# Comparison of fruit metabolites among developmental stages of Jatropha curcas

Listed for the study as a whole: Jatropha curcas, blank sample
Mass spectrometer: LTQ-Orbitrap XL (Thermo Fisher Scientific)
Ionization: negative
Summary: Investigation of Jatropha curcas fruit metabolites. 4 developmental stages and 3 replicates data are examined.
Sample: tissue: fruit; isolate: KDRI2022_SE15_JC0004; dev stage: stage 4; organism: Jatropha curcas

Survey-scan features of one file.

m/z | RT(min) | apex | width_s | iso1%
577.453 | 14.32 | 7.5e4 | 10 | -
365.134 | 14.35 | 4.8e5 | 9 | 16
714.243 | 14.35 | 1.3e5 | 7 | -
298.129 | 14.35 | 9.8e4 | 10 | -
198.988 | 14.40 | 1.5e5 | 14 | -
175.061 | 14.40 | 1.4e5 | 12 | -
161.960 | 14.40 | 1.3e5 | 40 | -
411.010 | 14.40 | 1.0e5 | 7 | -
494.984 | 14.40 | 8.5e4 | 8 | -
346.114 | 14.43 | 3.0e5 | 8 | -
823.053 | 14.43 | 2.4e5 | 7 | -
868.111 | 14.43 | 2.1e5 | 7 | -
359.097 | 14.43 | 1.5e5 | 14 | -
1241.348 | 14.43 | 1.3e5 | 10 | 49
1025.417 | 14.43 | 1.1e5 | 8 | -
392.119 | 14.43 | 8.7e4 | 12 | -
482.101 | 14.43 | 7.8e4 | 17 | -
331.066 | 14.43 | 7.7e4 | 12 | -
479.010 | 14.46 | 7.8e4 | 7 | -
213.088 | 14.49 | 9.6e4 | 10 | -
377.108 | 14.49 | 9.3e4 | 7 | -
323.134 | 14.52 | 2.8e5 | 16 | 12
355.103 | 14.52 | 2.3e5 | 15 | -
578.180 | 14.54 | 4.6e5 | 12 | 30
865.196 | 14.54 | 3.2e5 | 10 | 49
315.071 | 14.54 | 2.9e5 | 12 | -
843.254 | 14.54 | 2.6e5 | 7 | -
962.284 | 14.54 | 2.5e5 | 7 | 41
449.040 | 14.54 | 2.4e5 | 10 | -
649.152 | 14.54 | 1.9e5 | 7 | -
833.144 | 14.54 | 1.7e5 | 7 | -
451.037 | 14.54 | 1.5e5 | 9 | -
835.141 | 14.54 | 1.0e5 | 7 | -
153.055 | 14.57 | 5.6e5 | 10 | -
459.149 | 14.57 | 2.9e5 | 9 | 27
349.059 | 14.57 | 2.3e5 | 12 | -
409.134 | 14.57 | 1.9e5 | 10 | -
515.139 | 14.57 | 1.7e5 | 7 | -
717.187 | 14.57 | 1.3e5 | 7 | -
317.033 | 14.60 | 6.3e5 | 12 | 14
651.248 | 14.60 | 2.6e5 | 9 | -
117.056 | 14.60 | 1.1e5 | 12 | -
836.216 | 14.60 | 9.4e4 | 7 | -
523.084 | 14.60 | 8.6e4 | 5 | -
457.134 | 14.60 | 8.4e4 | 7 | -
173.045 | 14.63 | 1.7e5 | 30 | -
529.155 | 14.63 | 1.5e5 | 7 | -
305.087 | 14.63 | 1.5e5 | 9 | -
261.097 | 14.63 | 1.3e5 | 9 | -
654.196 | 14.63 | 1.0e5 | 9 | -
309.118 | 14.63 | 8.8e4 | 14 | -
120.996 | 14.63 | 7.9e4 | 12 | -
299.076 | 14.66 | 4.9e5 | 7 | 12
195.030 | 14.66 | 4.9e5 | 11 | -
648.185 | 14.66 | 3.4e5 | 9 | 29
576.164 | 14.66 | 2.7e5 | 9 | 26
335.053 | 14.66 | 2.6e5 | 7 | -
137.024 | 14.66 | 2.3e5 | 11 | -
401.108 | 14.66 | 2.0e5 | 9 | -
519.045 | 14.66 | 1.8e5 | 7 | -
273.061 | 14.66 | 1.7e5 | 11 | -
729.264 | 14.66 | 1.2e5 | 7 | -
877.330 | 14.66 | 1.2e5 | 52 | -
521.042 | 14.66 | 1.1e5 | 7 | -
167.035 | 14.66 | 1.1e5 | 12 | -
527.139 | 14.66 | 1.0e5 | 7 | -
407.118 | 14.66 | 1.0e5 | 9 | -
447.024 | 14.66 | 8.2e4 | 9 | -
362.072 | 14.66 | 7.4e4 | 7 | -
227.056 | 14.69 | 6.5e5 | 11 | 9
405.139 | 14.69 | 1.7e5 | 9 | -
151.040 | 14.69 | 1.2e5 | 14 | -
391.087 | 14.69 | 9.6e4 | 7 | -
449.021 | 14.69 | 7.5e4 | 7 | -
187.061 | 14.69 | 7.5e4 | 12 | -
664.216 | 14.72 | 1.6e5 | 7 | 20
409.043 | 14.72 | 1.6e5 | 9 | -
407.025 | 14.72 | 1.2e5 | 11 | -
351.084 | 14.72 | 9.6e4 | 7 | -
440.166 | 14.75 | 3.0e5 | 7 | -
321.072 | 14.75 | 1.4e5 | 9 | -
533.149 | 14.75 | 1.2e5 | 11 | -
411.149 | 14.78 | 4.5e5 | 11 | 13
175.061 | 14.78 | 3.5e5 | 9 | -
153.019 | 14.78 | 3.4e5 | 14 | -
465.123 | 14.78 | 1.8e5 | 7 | -
391.123 | 14.78 | 1.2e5 | 12 | -
337.113 | 14.78 | 1.1e5 | 7 | -
640.216 | 14.78 | 1.1e5 | 9 | -
1360.361 | 14.78 | 8.4e4 | 9 | 67
578.151 | 14.81 | 3.5e5 | 11 | 55
1157.311 | 14.81 | 3.3e5 | 11 | 74
402.049 | 14.81 | 2.0e5 | 11 | -
601.154 | 14.81 | 9.8e4 | 9 | -
170.045 | 14.84 | 5.0e5 | 9 | -
279.108 | 14.84 | 3.4e5 | 7 | -
241.035 | 14.84 | 1.2e5 | 12 | -
198.970 | 14.84 | 1.0e5 | 12 | -
795.212 | 14.84 | 8.5e4 | 11 | -
551.172 | 14.87 | 5.2e5 | 9 | 17
153.055 | 14.87 | 2.8e5 | 11 | -
243.050 | 14.87 | 2.3e5 | 11 | -
317.087 | 14.87 | 1.3e5 | 9 | -
417.014 | 14.87 | 1.1e5 | 12 | -
377.108 | 14.87 | 9.2e4 | 14 | -
351.129 | 14.87 | 8.6e4 | 18 | -
546.153 | 14.90 | 3.9e5 | 9 | 19
371.097 | 14.90 | 3.8e5 | 11 | 20
1091.291 | 14.90 | 2.9e5 | 12 | 61
439.933 | 14.90 | 1.2e5 | 16 | -
493.155 | 14.90 | 1.0e5 | 12 | -
382.099 | 14.93 | 5.1e5 | 9 | 18
344.098 | 14.96 | 7.3e5 | 9 | 16
721.175 | 14.96 | 6.0e5 | 11 | 35
346.113 | 14.96 | 3.5e5 | 9 | -
767.180 | 14.96 | 2.1e5 | 9 | 38
647.201 | 14.96 | 1.2e5 | 9 | -
411.097 | 14.96 | 9.3e4 | 47 | -
416.089 | 14.96 | 8.1e4 | 40 | -
831.087 | 14.99 | 4.7e5 | 14 | 37
370.113 | 14.99 | 3.0e5 | 9 | 18
931.255 | 14.99 | 2.6e5 | 9 | 33
368.098 | 14.99 | 1.5e5 | 9 | -
425.038 | 14.99 | 1.1e5 | 9 | -
253.056 | 14.99 | 9.3e4 | 30 | -
345.118 | 15.04 | 6.3e5 | 9 | 20
519.170 | 15.04 | 2.2e5 | 9 | -
694.227 | 15.04 | 1.1e5 | 10 | -
146.082 | 15.07 | 7.3e5 | 9 | 6
264.108 | 15.07 | 5.4e5 | 9 | -
398.166 | 15.07 | 3.8e5 | 9 | 21
564.228 | 15.07 | 3.2e5 | 7 | -
366.082 | 15.07 | 2.1e5 | 10 | -
1048.428 | 15.07 | 1.8e5 | 9 | -
442.066 | 15.07 | 1.4e5 | 12 | -
308.098 | 15.07 | 1.4e5 | 12 | -
414.103 | 15.07 | 1.3e5 | 17 | -
587.207 | 15.07 | 1.2e5 | 9 | -
302.064 | 15.07 | 1.1e5 | 9 | -
225.087 | 15.07 | 9.0e4 | 10 | -
585.192 | 15.07 | 8.3e4 | 7 | -
475.144 | 15.07 | 8.0e4 | 14 | -
281.098 | 15.10 | 6.4e5 | 12 | 10
528.228 | 15.10 | 2.6e5 | 7 | -
832.498 | 15.10 | 1.0e5 | 9 | -
286.090 | 15.10 | 9.3e4 | 10 | -
362.145 | 15.10 | 8.3e4 | 10 | -
316.070 | 15.10 | 8.0e4 | 9 | -
498.218 | 15.13 | 1.5e5 | 9 | -
620.218 | 15.13 | 7.6e4 | 7 | -
401.108 | 15.16 | 5.0e5 | 9 | 16
414.139 | 15.16 | 2.7e5 | 10 | -
628.216 | 15.16 | 1.2e5 | 9 | -
889.242 | 15.16 | 1.2e5 | 7 | -
550.176 | 15.19 | 1.9e5 | 9 | -
369.045 | 15.19 | 1.6e5 | 12 | -
345.082 | 15.19 | 9.7e4 | 9 | -
228.051 | 15.19 | 8.3e4 | 9 | -
603.213 | 15.19 | 8.1e4 | 9 | -
569.170 | 15.19 | 7.7e4 | 11 | -
151.040 | 15.22 | 6.7e5 | 9 | -
680.175 | 15.22 | 6.0e5 | 9 | 27
169.014 | 15.22 | 4.9e5 | 9 | -
544.138 | 15.22 | 4.9e5 | 11 | 20
377.072 | 15.22 | 4.5e5 | 9 | -
367.043 | 15.22 | 4.3e5 | 7 | -
527.103 | 15.22 | 3.5e5 | 7 | 36
255.062 | 15.22 | 3.0e5 | 9 | -
551.035 | 15.22 | 2.9e5 | 7 | -
241.035 | 15.22 | 2.2e5 | 9 | -
375.092 | 15.22 | 1.6e5 | 9 | -
394.062 | 15.22 | 1.5e5 | 7 | -
553.032 | 15.22 | 1.4e5 | 9 | -
391.066 | 15.22 | 1.3e5 | 9 | -
1025.355 | 15.22 | 1.1e5 | 11 | -
121.029 | 15.22 | 9.5e4 | 11 | -
199.026 | 15.22 | 8.0e4 | 30 | -
175.061 | 15.22 | 8.0e4 | 9 | -
315.108 | 15.24 | 3.2e5 | 7 | -
414.998 | 15.24 | 1.5e5 | 11 | -
416.995 | 15.24 | 9.7e4 | 9 | -
483.076 | 15.27 | 3.6e5 | 9 | 17
230.012 | 15.27 | 1.0e5 | 12 | -
425.165 | 15.30 | 2.4e5 | 7 | -
529.154 | 15.30 | 1.6e5 | 11 | -
439.054 | 15.33 | 2.5e5 | 9 | -
575.117 | 15.33 | 1.3e5 | 9 | 34
385.081 | 15.33 | 9.9e4 | 23 | -
454.570 | 15.33 | 9.5e4 | 18 | -
199.027 | 15.33 | 7.8e4 | 9 | -
351.129 | 15.36 | 2.5e5 | 9 | -
563.160 | 15.36 | 1.7e5 | 9 | -
505.154 | 15.36 | 1.6e5 | 7 | -
373.113 | 15.36 | 1.1e5 | 9 | -
529.173 | 15.36 | 9.4e4 | 11 | -
1145.683 | 15.39 | 7.1e5 | 339 | -
341.090 | 15.39 | 5.5e5 | 9 | 13
962.496 | 15.39 | 2.8e5 | 49 | -
1147.690 | 15.39 | 1.8e5 | 249 | -
333.064 | 15.39 | 8.2e4 | 12 | -
